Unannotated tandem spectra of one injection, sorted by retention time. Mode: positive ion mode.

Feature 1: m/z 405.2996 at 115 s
m/z: 148.932, relInt: 100.0
m/z: 298.130, relInt: 77.4
m/z: 71.058, relInt: 68.4
m/z: 226.026, relInt: 62.0
m/z: 56.944, relInt: 52.0
m/z: 227.895, relInt: 50.8
m/z: 302.000, relInt: 46.9
m/z: 224.779, relInt: 38.7
m/z: 225.104, relInt: 34.2
m/z: 297.114, relInt: 32.5
m/z: 226.855, relInt: 31.4
m/z: 229.040, relInt: 31.1
m/z: 387.448, relInt: 27.2
m/z: 222.996, relInt: 24.5
m/z: 242.014, relInt: 23.9
m/z: 300.940, relInt: 23.6
m/z: 85.110, relInt: 23.4
m/z: 90.971, relInt: 22.4
m/z: 73.108, relInt: 21.1
m/z: 169.206, relInt: 20.8
m/z: 238.839, relInt: 20.1
m/z: 220.855, relInt: 17.9

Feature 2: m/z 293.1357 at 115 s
m/z: 100.942, relInt: 100.0
m/z: 149.014, relInt: 15.0
m/z: 123.139, relInt: 14.2
m/z: 58.991, relInt: 11.2
m/z: 56.924, relInt: 10.7
m/z: 111.127, relInt: 7.2
m/z: 135.163, relInt: 7.0
m/z: 109.086, relInt: 7.0
m/z: 247.304, relInt: 6.6
m/z: 95.021, relInt: 6.3
m/z: 229.194, relInt: 6.3
m/z: 202.083, relInt: 6.2
m/z: 80.987, relInt: 6.1
m/z: 237.064, relInt: 6.0
m/z: 71.039, relInt: 5.9
m/z: 93.041, relInt: 5.5
m/z: 257.256, relInt: 5.3
m/z: 175.088, relInt: 4.9
m/z: 96.953, relInt: 4.9
m/z: 151.029, relInt: 4.8
m/z: 176.844, relInt: 4.8
m/z: 68.959, relInt: 4.8

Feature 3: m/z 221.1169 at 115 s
m/z: 148.989, relInt: 100.0
m/z: 73.024, relInt: 16.2
m/z: 90.959, relInt: 13.5
m/z: 93.067, relInt: 11.2
m/z: 177.043, relInt: 9.0
m/z: 209.027, relInt: 6.4
m/z: 75.039, relInt: 5.9
m/z: 121.077, relInt: 5.0
m/z: 57.006, relInt: 3.0
m/z: 95.044, relInt: 3.0
m/z: 122.998, relInt: 2.9
m/z: 73.998, relInt: 2.7
m/z: 83.088, relInt: 2.7
m/z: 135.080, relInt: 2.4
m/z: 205.036, relInt: 2.4
m/z: 54.908, relInt: 2.3
m/z: 89.064, relInt: 2.2
m/z: 91.859, relInt: 2.0
m/z: 98.932, relInt: 2.0
m/z: 81.064, relInt: 2.0
m/z: 109.122, relInt: 1.9
m/z: 166.959, relInt: 1.7

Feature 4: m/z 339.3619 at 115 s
m/z: 56.972, relInt: 100.0
m/z: 69.021, relInt: 50.5
m/z: 97.130, relInt: 42.6
m/z: 321.252, relInt: 32.5
m/z: 83.012, relInt: 32.0
m/z: 71.077, relInt: 28.0
m/z: 109.098, relInt: 26.0
m/z: 125.069, relInt: 22.2
m/z: 111.125, relInt: 20.5
m/z: 101.992, relInt: 18.6
m/z: 135.040, relInt: 17.9
m/z: 148.966, relInt: 17.7
m/z: 113.067, relInt: 16.7
m/z: 211.249, relInt: 16.6
m/z: 221.064, relInt: 16.5
m/z: 72.984, relInt: 14.0
m/z: 123.003, relInt: 13.7
m/z: 255.223, relInt: 13.3
m/z: 95.110, relInt: 13.0
m/z: 88.072, relInt: 11.8
m/z: 147.100, relInt: 11.3
m/z: 311.040, relInt: 10.9

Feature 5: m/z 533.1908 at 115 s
m/z: 221.071, relInt: 100.0
m/z: 239.090, relInt: 99.0
m/z: 222.018, relInt: 75.0
m/z: 240.034, relInt: 70.7
m/z: 225.050, relInt: 55.8
m/z: 299.809, relInt: 31.7
m/z: 299.045, relInt: 28.6
m/z: 226.081, relInt: 26.2
m/z: 168.043, relInt: 25.5
m/z: 148.918, relInt: 23.7
m/z: 73.025, relInt: 21.9
m/z: 296.001, relInt: 16.5
m/z: 295.083, relInt: 14.3
m/z: 299.347, relInt: 13.6
m/z: 393.292, relInt: 13.5
m/z: 226.838, relInt: 11.6
m/z: 167.149, relInt: 11.2
m/z: 516.619, relInt: 11.0
m/z: 168.926, relInt: 10.8
m/z: 370.193, relInt: 9.6
m/z: 227.201, relInt: 8.5
m/z: 361.054, relInt: 8.4

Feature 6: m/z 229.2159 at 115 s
m/z: 100.079, relInt: 100.0
m/z: 108.075, relInt: 39.2
m/z: 68.989, relInt: 16.5
m/z: 115.127, relInt: 9.2
m/z: 54.967, relInt: 7.1
m/z: 88.032, relInt: 6.5
m/z: 83.081, relInt: 5.5
m/z: 108.976, relInt: 5.2
m/z: 95.010, relInt: 4.6
m/z: 97.017, relInt: 4.2
m/z: 150.997, relInt: 3.8
m/z: 93.022, relInt: 3.8
m/z: 56.979, relInt: 3.1
m/z: 211.076, relInt: 3.0
m/z: 99.069, relInt: 2.6
m/z: 73.054, relInt: 2.5
m/z: 147.043, relInt: 2.5
m/z: 66.908, relInt: 2.4
m/z: 69.917, relInt: 2.1
m/z: 80.999, relInt: 2.1
m/z: 183.099, relInt: 1.9
m/z: 121.051, relInt: 1.9

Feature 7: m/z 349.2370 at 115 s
m/z: 147.125, relInt: 100.0
m/z: 229.045, relInt: 40.2
m/z: 56.963, relInt: 18.9
m/z: 149.036, relInt: 13.9
m/z: 100.103, relInt: 10.2
m/z: 119.043, relInt: 9.8
m/z: 58.945, relInt: 7.0
m/z: 98.943, relInt: 6.5
m/z: 177.065, relInt: 6.3
m/z: 331.265, relInt: 6.3
m/z: 207.138, relInt: 6.0
m/z: 71.059, relInt: 4.7
m/z: 127.093, relInt: 4.7
m/z: 215.020, relInt: 4.3
m/z: 122.030, relInt: 4.3
m/z: 211.064, relInt: 4.1
m/z: 113.100, relInt: 4.1
m/z: 291.316, relInt: 4.1
m/z: 115.111, relInt: 3.8
m/z: 231.144, relInt: 3.5
m/z: 84.964, relInt: 3.5
m/z: 145.025, relInt: 3.2

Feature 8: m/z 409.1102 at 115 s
m/z: 229.018, relInt: 100.0
m/z: 270.967, relInt: 99.2
m/z: 101.102, relInt: 13.7
m/z: 391.068, relInt: 12.5
m/z: 309.311, relInt: 10.6
m/z: 215.206, relInt: 10.2
m/z: 210.996, relInt: 8.4
m/z: 273.091, relInt: 8.3
m/z: 222.979, relInt: 7.8
m/z: 391.407, relInt: 7.0
m/z: 85.084, relInt: 6.2
m/z: 275.076, relInt: 5.7
m/z: 249.139, relInt: 5.5
m/z: 145.148, relInt: 5.3
m/z: 321.037, relInt: 5.2
m/z: 272.324, relInt: 5.0
m/z: 213.081, relInt: 4.9
m/z: 230.763, relInt: 4.6
m/z: 275.942, relInt: 4.5
m/z: 71.103, relInt: 4.5
m/z: 217.150, relInt: 4.4
m/z: 329.260, relInt: 4.4

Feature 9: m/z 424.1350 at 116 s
m/z: 99.119, relInt: 100.0
m/z: 100.116, relInt: 38.5
m/z: 335.220, relInt: 35.7
m/z: 126.963, relInt: 29.8
m/z: 337.215, relInt: 27.8
m/z: 356.919, relInt: 26.1
m/z: 221.080, relInt: 24.1
m/z: 195.060, relInt: 23.2
m/z: 343.077, relInt: 21.9
m/z: 58.909, relInt: 21.1
m/z: 57.037, relInt: 21.1
m/z: 255.849, relInt: 19.5
m/z: 225.094, relInt: 19.3
m/z: 249.033, relInt: 17.5
m/z: 333.135, relInt: 15.9
m/z: 297.859, relInt: 15.4
m/z: 242.971, relInt: 14.5
m/z: 360.805, relInt: 14.4
m/z: 136.940, relInt: 13.7
m/z: 346.977, relInt: 13.6
m/z: 256.249, relInt: 13.5
m/z: 284.059, relInt: 12.7

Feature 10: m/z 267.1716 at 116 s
m/z: 56.945, relInt: 100.0
m/z: 99.031, relInt: 72.6
m/z: 95.089, relInt: 60.3
m/z: 82.972, relInt: 42.6
m/z: 249.209, relInt: 41.4
m/z: 123.112, relInt: 38.8
m/z: 149.022, relInt: 34.9
m/z: 248.873, relInt: 31.8
m/z: 221.198, relInt: 31.6
m/z: 71.059, relInt: 31.6
m/z: 84.953, relInt: 31.1
m/z: 209.107, relInt: 30.0
m/z: 81.079, relInt: 29.5
m/z: 68.956, relInt: 28.7
m/z: 133.075, relInt: 26.9
m/z: 97.011, relInt: 22.9
m/z: 137.123, relInt: 22.9
m/z: 135.142, relInt: 22.8
m/z: 55.007, relInt: 22.6
m/z: 225.128, relInt: 18.7
m/z: 244.120, relInt: 18.6
m/z: 151.114, relInt: 18.5

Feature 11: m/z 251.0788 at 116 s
m/z: 58.934, relInt: 100.0
m/z: 148.972, relInt: 21.0
m/z: 98.946, relInt: 19.7
m/z: 56.979, relInt: 12.3
m/z: 95.117, relInt: 9.2
m/z: 120.045, relInt: 9.1
m/z: 233.151, relInt: 8.4
m/z: 121.086, relInt: 5.3
m/z: 191.204, relInt: 4.6
m/z: 105.009, relInt: 3.6
m/z: 152.824, relInt: 3.4
m/z: 175.130, relInt: 3.2
m/z: 163.024, relInt: 3.1
m/z: 81.025, relInt: 2.8
m/z: 153.192, relInt: 2.5
m/z: 169.138, relInt: 2.5
m/z: 69.045, relInt: 2.3
m/z: 176.946, relInt: 2.2
m/z: 123.110, relInt: 2.2
m/z: 117.108, relInt: 2.1
m/z: 195.160, relInt: 2.0
m/z: 159.044, relInt: 2.0

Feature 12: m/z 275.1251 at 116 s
m/z: 256.995, relInt: 100.0
m/z: 107.139, relInt: 93.4
m/z: 57.004, relInt: 90.0
m/z: 215.070, relInt: 90.0
m/z: 175.123, relInt: 77.7
m/z: 187.115, relInt: 68.6
m/z: 69.056, relInt: 55.8
m/z: 89.051, relInt: 48.3
m/z: 69.954, relInt: 41.4
m/z: 97.071, relInt: 41.0
m/z: 239.250, relInt: 38.9
m/z: 100.949, relInt: 38.7
m/z: 173.044, relInt: 38.4
m/z: 136.977, relInt: 37.0
m/z: 109.068, relInt: 36.2
m/z: 205.202, relInt: 36.0
m/z: 199.055, relInt: 31.1
m/z: 207.109, relInt: 30.8
m/z: 200.856, relInt: 30.7
m/z: 229.199, relInt: 30.5
m/z: 216.982, relInt: 30.1
m/z: 201.185, relInt: 26.6

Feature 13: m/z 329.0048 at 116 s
m/z: 91.095, relInt: 100.0
m/z: 149.017, relInt: 56.3
m/z: 98.997, relInt: 36.7
m/z: 223.140, relInt: 14.4
m/z: 277.002, relInt: 10.1
m/z: 56.978, relInt: 9.4
m/z: 183.006, relInt: 8.5
m/z: 270.168, relInt: 7.9
m/z: 256.788, relInt: 7.6
m/z: 238.857, relInt: 7.5
m/z: 95.103, relInt: 7.1
m/z: 259.993, relInt: 6.8
m/z: 93.041, relInt: 5.6
m/z: 213.142, relInt: 5.5
m/z: 174.214, relInt: 5.3
m/z: 100.048, relInt: 5.1
m/z: 241.098, relInt: 5.1
m/z: 207.076, relInt: 4.8
m/z: 152.101, relInt: 4.7
m/z: 123.025, relInt: 4.6
m/z: 176.961, relInt: 4.3
m/z: 253.929, relInt: 4.3

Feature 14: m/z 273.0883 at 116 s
m/z: 254.980, relInt: 100.0
m/z: 147.131, relInt: 89.7
m/z: 175.058, relInt: 73.9
m/z: 69.065, relInt: 67.9
m/z: 131.079, relInt: 62.4
m/z: 56.920, relInt: 61.3
m/z: 255.289, relInt: 56.9
m/z: 215.225, relInt: 48.2
m/z: 163.041, relInt: 43.5
m/z: 187.067, relInt: 40.6
m/z: 95.073, relInt: 38.9
m/z: 214.889, relInt: 38.6
m/z: 158.000, relInt: 36.2
m/z: 121.094, relInt: 36.1
m/z: 145.129, relInt: 35.8
m/z: 197.109, relInt: 35.6
m/z: 108.934, relInt: 35.2
m/z: 71.053, relInt: 34.9
m/z: 107.104, relInt: 33.3
m/z: 185.104, relInt: 33.1
m/z: 119.131, relInt: 32.4
m/z: 199.059, relInt: 32.2

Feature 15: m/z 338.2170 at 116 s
m/z: 101.119, relInt: 100.0
m/z: 86.988, relInt: 21.6
m/z: 69.099, relInt: 20.2
m/z: 58.951, relInt: 8.7
m/z: 165.033, relInt: 7.9
m/z: 258.241, relInt: 6.9
m/z: 215.009, relInt: 6.5
m/z: 171.106, relInt: 6.4
m/z: 292.173, relInt: 6.0
m/z: 228.939, relInt: 5.9
m/z: 117.072, relInt: 5.8
m/z: 268.717, relInt: 5.6
m/z: 106.122, relInt: 5.4
m/z: 104.968, relInt: 5.4
m/z: 59.925, relInt: 5.1
m/z: 178.197, relInt: 5.0
m/z: 281.009, relInt: 4.9
m/z: 145.100, relInt: 4.7
m/z: 320.240, relInt: 4.6
m/z: 83.009, relInt: 4.5
m/z: 90.913, relInt: 4.5
m/z: 256.094, relInt: 4.4

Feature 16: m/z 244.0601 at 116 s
m/z: 83.006, relInt: 100.0
m/z: 54.953, relInt: 80.6
m/z: 159.951, relInt: 35.7
m/z: 72.990, relInt: 29.8
m/z: 215.989, relInt: 14.8
m/z: 226.163, relInt: 10.7
m/z: 112.064, relInt: 9.1
m/z: 84.923, relInt: 8.0
m/z: 157.824, relInt: 6.9
m/z: 131.938, relInt: 6.7
m/z: 180.161, relInt: 5.8
m/z: 233.939, relInt: 5.7
m/z: 162.004, relInt: 4.0
m/z: 213.919, relInt: 3.8
m/z: 130.037, relInt: 3.8
m/z: 198.085, relInt: 3.6
m/z: 163.174, relInt: 3.5
m/z: 185.962, relInt: 3.5
m/z: 135.125, relInt: 2.9
m/z: 134.003, relInt: 2.8
m/z: 117.080, relInt: 2.6
m/z: 58.015, relInt: 2.5

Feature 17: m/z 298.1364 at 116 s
m/z: 227.026, relInt: 100.0
m/z: 228.059, relInt: 60.8
m/z: 283.834, relInt: 53.8
m/z: 98.972, relInt: 47.8
m/z: 182.091, relInt: 44.1
m/z: 170.910, relInt: 32.3
m/z: 225.804, relInt: 31.6
m/z: 229.934, relInt: 28.5
m/z: 110.022, relInt: 27.8
m/z: 212.042, relInt: 27.8
m/z: 226.122, relInt: 26.6
m/z: 80.973, relInt: 24.6
m/z: 45.065, relInt: 23.7
m/z: 224.857, relInt: 22.4
m/z: 72.887, relInt: 21.9
m/z: 54.918, relInt: 21.2
m/z: 91.008, relInt: 20.7
m/z: 284.264, relInt: 20.5
m/z: 281.933, relInt: 19.9
m/z: 57.040, relInt: 19.8
m/z: 91.954, relInt: 19.7
m/z: 149.167, relInt: 17.8

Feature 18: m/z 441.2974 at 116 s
m/z: 99.040, relInt: 100.0
m/z: 100.082, relInt: 56.1
m/z: 353.258, relInt: 29.1
m/z: 352.929, relInt: 24.5
m/z: 58.904, relInt: 20.9
m/z: 287.211, relInt: 14.3
m/z: 301.131, relInt: 12.8
m/z: 313.175, relInt: 12.6
m/z: 425.212, relInt: 11.4
m/z: 123.123, relInt: 9.8
m/z: 304.238, relInt: 9.7
m/z: 370.790, relInt: 9.6
m/z: 216.147, relInt: 9.6
m/z: 175.121, relInt: 6.8
m/z: 221.025, relInt: 6.8
m/z: 388.999, relInt: 6.5
m/z: 321.968, relInt: 5.8
m/z: 380.185, relInt: 5.2
m/z: 176.205, relInt: 5.0
m/z: 140.969, relInt: 5.0
m/z: 115.078, relInt: 5.0
m/z: 280.822, relInt: 4.8

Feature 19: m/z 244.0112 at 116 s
m/z: 83.096, relInt: 100.0
m/z: 55.024, relInt: 82.9
m/z: 72.940, relInt: 23.1
m/z: 159.982, relInt: 22.1
m/z: 112.013, relInt: 13.0
m/z: 215.927, relInt: 12.8
m/z: 226.059, relInt: 10.5
m/z: 187.949, relInt: 6.7
m/z: 129.881, relInt: 6.0
m/z: 170.049, relInt: 5.6
m/z: 132.003, relInt: 5.6
m/z: 84.957, relInt: 5.1
m/z: 180.158, relInt: 4.7
m/z: 158.076, relInt: 4.5
m/z: 121.115, relInt: 4.3
m/z: 161.953, relInt: 3.9
m/z: 141.115, relInt: 2.7
m/z: 169.035, relInt: 2.6
m/z: 134.012, relInt: 2.6
m/z: 56.949, relInt: 2.3
m/z: 81.081, relInt: 2.2
m/z: 163.094, relInt: 2.2

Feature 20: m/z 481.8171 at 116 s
m/z: 407.812, relInt: 100.0
m/z: 425.846, relInt: 75.2
m/z: 389.950, relInt: 38.0
m/z: 464.119, relInt: 32.8
m/z: 373.679, relInt: 31.9
m/z: 443.846, relInt: 26.4
m/z: 463.704, relInt: 26.4
m/z: 205.208, relInt: 20.0
m/z: 407.362, relInt: 18.0
m/z: 426.295, relInt: 17.3
m/z: 408.314, relInt: 16.7
m/z: 331.947, relInt: 16.0
m/z: 263.816, relInt: 15.2
m/z: 91.063, relInt: 15.2
m/z: 429.714, relInt: 13.4
m/z: 428.182, relInt: 13.3
m/z: 443.341, relInt: 13.2
m/z: 199.074, relInt: 12.7
m/z: 245.080, relInt: 12.6
m/z: 471.780, relInt: 12.4
m/z: 367.718, relInt: 12.2
m/z: 284.998, relInt: 11.6

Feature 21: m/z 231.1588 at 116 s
m/z: 213.207, relInt: 100.0
m/z: 175.007, relInt: 73.8
m/z: 68.990, relInt: 71.1
m/z: 121.029, relInt: 68.9
m/z: 56.974, relInt: 67.7
m/z: 203.221, relInt: 65.6
m/z: 82.903, relInt: 60.9
m/z: 161.050, relInt: 59.9
m/z: 95.061, relInt: 52.9
m/z: 146.961, relInt: 52.6
m/z: 128.928, relInt: 51.5
m/z: 170.985, relInt: 51.3
m/z: 132.970, relInt: 48.8
m/z: 145.148, relInt: 47.8
m/z: 159.173, relInt: 37.0
m/z: 185.091, relInt: 34.5
m/z: 81.005, relInt: 34.4
m/z: 70.906, relInt: 31.9
m/z: 148.921, relInt: 31.7
m/z: 111.083, relInt: 31.6
m/z: 97.124, relInt: 29.3
m/z: 69.889, relInt: 27.9

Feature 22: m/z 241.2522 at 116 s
m/z: 196.932, relInt: 100.0
m/z: 156.988, relInt: 66.6
m/z: 83.040, relInt: 64.4
m/z: 56.945, relInt: 63.5
m/z: 54.936, relInt: 46.5
m/z: 69.088, relInt: 45.0
m/z: 86.036, relInt: 41.7
m/z: 95.097, relInt: 38.5
m/z: 120.970, relInt: 31.5
m/z: 109.063, relInt: 30.9
m/z: 71.015, relInt: 28.3
m/z: 222.927, relInt: 26.0
m/z: 104.865, relInt: 25.3
m/z: 100.074, relInt: 23.6
m/z: 141.092, relInt: 22.1
m/z: 111.045, relInt: 21.6
m/z: 159.126, relInt: 20.9
m/z: 199.193, relInt: 19.8
m/z: 124.965, relInt: 19.0
m/z: 165.150, relInt: 18.1
m/z: 135.050, relInt: 17.4
m/z: 185.144, relInt: 16.5

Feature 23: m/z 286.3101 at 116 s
m/z: 145.042, relInt: 100.0
m/z: 163.062, relInt: 94.8
m/z: 70.955, relInt: 70.8
m/z: 218.913, relInt: 69.1
m/z: 69.041, relInt: 57.9
m/z: 142.991, relInt: 53.5
m/z: 85.098, relInt: 49.0
m/z: 160.947, relInt: 45.7
m/z: 251.098, relInt: 40.8
m/z: 201.099, relInt: 37.1
m/z: 217.183, relInt: 34.2
m/z: 270.007, relInt: 33.8
m/z: 98.936, relInt: 31.2
m/z: 171.028, relInt: 30.2
m/z: 172.912, relInt: 29.3
m/z: 167.007, relInt: 28.1
m/z: 109.051, relInt: 28.0
m/z: 163.976, relInt: 26.1
m/z: 245.212, relInt: 25.7
m/z: 144.012, relInt: 25.7
m/z: 130.950, relInt: 25.4
m/z: 210.091, relInt: 25.0

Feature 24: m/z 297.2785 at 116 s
m/z: 227.053, relInt: 100.0
m/z: 225.036, relInt: 35.8
m/z: 57.010, relInt: 29.4
m/z: 281.086, relInt: 24.5
m/z: 72.899, relInt: 24.0
m/z: 91.032, relInt: 22.5
m/z: 54.897, relInt: 21.1
m/z: 81.007, relInt: 20.2
m/z: 228.968, relInt: 19.8
m/z: 226.025, relInt: 18.3
m/z: 282.904, relInt: 17.5
m/z: 97.009, relInt: 16.4
m/z: 69.021, relInt: 15.3
m/z: 71.028, relInt: 14.3
m/z: 92.996, relInt: 12.6
m/z: 279.167, relInt: 9.9
m/z: 111.104, relInt: 9.7
m/z: 82.993, relInt: 9.4
m/z: 95.069, relInt: 8.6
m/z: 283.242, relInt: 7.3
m/z: 75.078, relInt: 6.8
m/z: 121.000, relInt: 6.7

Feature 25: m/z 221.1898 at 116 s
m/z: 91.006, relInt: 100.0
m/z: 73.043, relInt: 98.1
m/z: 95.047, relInt: 21.3
m/z: 105.071, relInt: 7.1
m/z: 142.911, relInt: 6.5
m/z: 161.079, relInt: 5.2
m/z: 179.052, relInt: 5.1
m/z: 207.032, relInt: 4.0
m/z: 137.010, relInt: 3.9
m/z: 57.002, relInt: 3.7
m/z: 76.933, relInt: 3.5
m/z: 74.927, relInt: 3.4
m/z: 165.010, relInt: 3.3
m/z: 109.053, relInt: 2.8
m/z: 193.029, relInt: 2.4
m/z: 96.049, relInt: 2.0
m/z: 133.151, relInt: 2.0
m/z: 123.094, relInt: 1.9
m/z: 151.007, relInt: 1.9
m/z: 147.141, relInt: 1.8
m/z: 81.044, relInt: 1.6
m/z: 78.983, relInt: 1.6

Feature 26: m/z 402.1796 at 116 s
m/z: 148.923, relInt: 100.0
m/z: 226.934, relInt: 69.0
m/z: 223.065, relInt: 56.2
m/z: 297.961, relInt: 50.0
m/z: 296.024, relInt: 48.8
m/z: 71.005, relInt: 47.9
m/z: 241.151, relInt: 43.1
m/z: 223.982, relInt: 42.5
m/z: 225.035, relInt: 36.3
m/z: 225.995, relInt: 32.7
m/z: 297.040, relInt: 31.3
m/z: 99.018, relInt: 31.1
m/z: 227.949, relInt: 29.9
m/z: 230.049, relInt: 29.8
m/z: 359.090, relInt: 29.7
m/z: 300.163, relInt: 27.4
m/z: 85.073, relInt: 26.1
m/z: 333.065, relInt: 25.4
m/z: 387.120, relInt: 24.4
m/z: 238.959, relInt: 21.9
m/z: 57.014, relInt: 21.7
m/z: 167.889, relInt: 20.1

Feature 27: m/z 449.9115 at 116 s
m/z: 98.898, relInt: 100.0
m/z: 355.210, relInt: 62.6
m/z: 211.009, relInt: 30.4
m/z: 179.170, relInt: 30.3
m/z: 320.818, relInt: 27.5
m/z: 322.777, relInt: 26.6
m/z: 432.951, relInt: 25.7
m/z: 321.172, relInt: 25.4
m/z: 415.049, relInt: 17.9
m/z: 264.992, relInt: 15.1
m/z: 402.435, relInt: 14.6
m/z: 72.909, relInt: 14.0
m/z: 209.238, relInt: 13.3
m/z: 90.927, relInt: 13.3
m/z: 372.154, relInt: 13.0
m/z: 208.921, relInt: 12.4
m/z: 299.334, relInt: 12.3
m/z: 102.018, relInt: 11.8
m/z: 323.121, relInt: 11.4
m/z: 337.972, relInt: 11.2
m/z: 305.253, relInt: 10.9
m/z: 429.934, relInt: 10.7

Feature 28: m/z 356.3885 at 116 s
m/z: 73.009, relInt: 100.0
m/z: 286.126, relInt: 100.0
m/z: 285.797, relInt: 87.4
m/z: 91.057, relInt: 84.7
m/z: 91.991, relInt: 55.5
m/z: 73.979, relInt: 55.2
m/z: 56.933, relInt: 55.1
m/z: 249.226, relInt: 37.3
m/z: 84.989, relInt: 31.1
m/z: 284.999, relInt: 28.7
m/z: 177.174, relInt: 27.6
m/z: 70.981, relInt: 26.6
m/z: 227.075, relInt: 25.6
m/z: 96.962, relInt: 21.9
m/z: 83.063, relInt: 17.7
m/z: 270.085, relInt: 17.4
m/z: 121.129, relInt: 16.9
m/z: 213.120, relInt: 16.8
m/z: 109.136, relInt: 15.9
m/z: 265.140, relInt: 14.0
m/z: 86.914, relInt: 13.9
m/z: 88.011, relInt: 13.6

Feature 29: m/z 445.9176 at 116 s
m/z: 99.013, relInt: 100.0
m/z: 360.008, relInt: 91.5
m/z: 359.107, relInt: 30.0
m/z: 73.034, relInt: 25.2
m/z: 91.055, relInt: 24.1
m/z: 167.065, relInt: 15.3
m/z: 342.098, relInt: 14.1
m/z: 149.997, relInt: 11.9
m/z: 208.888, relInt: 9.4
m/z: 148.886, relInt: 9.2
m/z: 167.968, relInt: 8.0
m/z: 74.067, relInt: 7.3
m/z: 224.023, relInt: 7.1
m/z: 92.093, relInt: 6.1
m/z: 326.130, relInt: 4.6
m/z: 407.702, relInt: 4.2
m/z: 223.037, relInt: 3.7
m/z: 430.259, relInt: 3.7
m/z: 239.300, relInt: 3.6
m/z: 240.291, relInt: 3.5
m/z: 363.140, relInt: 3.5
m/z: 325.063, relInt: 3.5

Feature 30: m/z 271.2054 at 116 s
m/z: 142.003, relInt: 100.0
m/z: 88.090, relInt: 45.7
m/z: 56.964, relInt: 45.7
m/z: 228.973, relInt: 45.4
m/z: 253.092, relInt: 43.6
m/z: 54.955, relInt: 36.5
m/z: 99.037, relInt: 30.2
m/z: 130.160, relInt: 29.2
m/z: 68.973, relInt: 24.9
m/z: 123.151, relInt: 23.2
m/z: 197.042, relInt: 22.7
m/z: 82.990, relInt: 21.6
m/z: 109.087, relInt: 20.9
m/z: 159.115, relInt: 19.0
m/z: 97.083, relInt: 18.9
m/z: 189.075, relInt: 18.5
m/z: 81.013, relInt: 18.0
m/z: 187.170, relInt: 16.6
m/z: 131.073, relInt: 15.9
m/z: 133.098, relInt: 15.7
m/z: 186.845, relInt: 15.1
m/z: 135.131, relInt: 14.8

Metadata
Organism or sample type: Homo sapiens
Acquired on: Orbitrap Eclipse
Preparation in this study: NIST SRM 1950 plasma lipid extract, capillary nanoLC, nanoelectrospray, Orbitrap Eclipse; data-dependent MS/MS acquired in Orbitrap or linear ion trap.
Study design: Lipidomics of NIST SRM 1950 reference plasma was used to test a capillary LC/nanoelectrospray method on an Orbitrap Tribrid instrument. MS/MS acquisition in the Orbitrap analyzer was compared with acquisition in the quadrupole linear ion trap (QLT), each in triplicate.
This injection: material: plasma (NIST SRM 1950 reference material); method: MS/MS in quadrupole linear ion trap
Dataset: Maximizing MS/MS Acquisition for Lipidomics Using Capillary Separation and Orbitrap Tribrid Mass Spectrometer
